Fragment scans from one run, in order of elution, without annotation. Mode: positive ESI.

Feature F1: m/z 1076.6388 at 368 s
abundant, above 30% of base peak: m/z 1076.6396
low abundance, below 10%: m/z 1074.6798

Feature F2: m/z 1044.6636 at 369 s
abundant, above 30% of base peak: m/z 1044.6636
low abundance, below 10%: m/z 707.4335 / 800.4795

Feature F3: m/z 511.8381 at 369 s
abundant, above 30% of base peak: m/z 86.0696 / 102.0303 / 199.1643 / 201.1069 / 209.1743 / 227.1600 / 229.1041 / 245.1721 / 328.1773 / 338.2246 / 342.1949 / 356.2354 / 441.2662 / 469.3220
less abundant, 10-30%: m/z 84.0176 / 130.0279 / 132.0800 / 185.1464 / 215.0874 / 310.2282 / 326.2328 / 329.1810 / 339.2261 / 360.2060 / 395.2538 / 442.2663 / 451.3116 / 455.2828

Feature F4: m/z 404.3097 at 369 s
abundant, above 30% of base peak: m/z 120.0578 / 166.0677
less abundant, 10-30%: m/z 121.0602
low abundance, below 10%: m/z 104.0300 / 131.0265 / 149.0387

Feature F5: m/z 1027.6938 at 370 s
abundant, above 30% of base peak: m/z 227.1611 / 441.2665 / 442.2694 / 583.4143 / 685.4510 / 686.4541 / 687.4567 / 1023.6851 / 1024.6874
less abundant, 10-30%: m/z 86.0697 / 199.1642 / 229.1039 / 328.1779 / 338.2246 / 339.2279 / 342.1945 / 356.2356 / 357.2392 / 451.3129 / 452.3163 / 469.3241 / 470.3271 / 555.3568 / 582.4108 / 682.4850 / 910.5997 / 1005.6740 / 1025.6903

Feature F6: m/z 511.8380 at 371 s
abundant, above 30% of base peak: m/z 86.0696 / 199.1644 / 201.1073 / 209.1739 / 227.1609 / 229.1037 / 328.1776 / 338.2231 / 342.1910 / 356.2344 / 441.2643 / 469.3212
less abundant, 10-30%: m/z 84.0186 / 102.0308 / 130.0276 / 183.0957 / 185.1473 / 213.1452 / 215.0882 / 228.1641 / 245.1764 / 310.2265 / 326.2316 / 360.2064 / 395.2594 / 442.2691 / 451.3121 / 455.2807

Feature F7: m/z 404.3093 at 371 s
abundant, above 30% of base peak: m/z 120.0573
less abundant, 10-30%: m/z 121.0596 / 166.0671
low abundance, below 10%: m/z 103.0282 / 131.0262 / 149.0440

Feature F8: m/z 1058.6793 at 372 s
abundant, above 30% of base peak: m/z 1058.6791
low abundance, below 10%: m/z 229.1047 / 245.1189 / 352.2390 / 370.2515 / 459.2204 / 460.2288 / 483.3420 / 703.4081 / 704.4095 / 705.4067 / 1054.6545 / 1055.6552 / 1056.6570

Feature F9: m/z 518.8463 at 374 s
abundant, above 30% of base peak: m/z 86.0693 / 102.0299 / 199.1633 / 201.1071 / 227.1609 / 229.1031 / 328.1787 / 342.1948 / 352.2383 / 370.2529 / 441.2663 / 483.3413
less abundant, 10-30%: m/z 84.0167 / 130.0276 / 135.0947 / 185.1475 / 200.1649 / 205.1786 / 215.0868 / 223.1900 / 228.1643 / 245.1712 / 324.2423 / 329.1848 / 360.2064 / 371.2538 / 395.2574 / 465.3255

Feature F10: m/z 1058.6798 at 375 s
abundant, above 30% of base peak: m/z 1058.6791

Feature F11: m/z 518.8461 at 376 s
abundant, above 30% of base peak: m/z 86.0696 / 102.0298 / 199.1641 / 201.1070 / 227.1605 / 229.1031 / 328.1778 / 342.1942 / 352.2410 / 370.2502 / 441.2656
less abundant, 10-30%: m/z 84.0169 / 130.0278 / 132.0790 / 183.0949 / 205.1792 / 223.1906 / 228.1649 / 240.2193 / 245.1726 / 295.2255 / 296.1891 / 342.2560 / 360.2038 / 395.2577 / 455.2827 / 465.3306 / 483.3367

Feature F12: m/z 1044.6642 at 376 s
abundant, above 30% of base peak: m/z 1040.7056 / 1044.6610
less abundant, 10-30%: m/z 228.1625 / 442.2716 / 443.2697 / 485.3457 / 686.4534 / 687.4569 / 688.4579 / 689.4596 / 1041.7118
low abundance, below 10%: m/z 227.1590 / 330.1797 / 344.1993 / 352.2353 / 353.2412 / 354.2482 / 441.2651 / 444.2713 / 484.3424 / 486.3460 / 597.4316 / 598.4318 / 599.4276 / 698.5101 / 927.6286 / 1012.7132 / 1022.6993

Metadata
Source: Bacillus sp.
MS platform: impact HD
Material: culture extract of skin isolate
Extract: SPE HLB, 100% MeOH elution
Medium: TSB
Setting: human skin isolate
Study: Human Skin Microbiome Isolates
